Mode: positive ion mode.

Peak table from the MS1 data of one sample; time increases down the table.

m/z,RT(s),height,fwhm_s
1128.052,297,3.4e1,3
719.069,298,1.1e2,5
397.005,298,8.0e1,4
209.070,298,6.3e1,3
732.067,298,3.9e1,4
398.995,298,3.8e1,3
718.033,298,3.4e1,5
154.991,298,3.8e1,7
1182.274,300,5.0e1,5
217.108,301,3.2e1,5
182.975,302,4.5e1,3
341.135,303,7.8e1,4
111.985,303,4.0e1,5
538.212,303,4.2e1,4
182.190,304,8.7e1,4
111.981,305,3.5e1,5
154.988,305,3.7e1,3
612.102,306,3.4e1,3
335.060,306,6.8e1,4
111.985,306,3.8e1,5
317.047,307,3.0e1,6
186.959,307,7.9e1,7
191.144,307,3.9e1,4
222.096,312,5.7e1,3
169.979,312,3.2e1,17
154.990,312,5.2e1,7
188.111,312,4.3e1,4
437.054,312,3.4e1,4
105.034,314,3.9e1,4
263.971,314,3.1e1,4
149.046,316,4.6e1,4
111.983,316,3.9e1,10
186.958,318,8.1e1,22
102.015,318,5.4e1,58
154.990,319,4.5e1,9
481.184,319,3.1e1,10
335.059,319,4.3e1,8
799.279,319,3.7e1,3
747.298,320,3.3e1,3
317.046,320,3.2e1,4
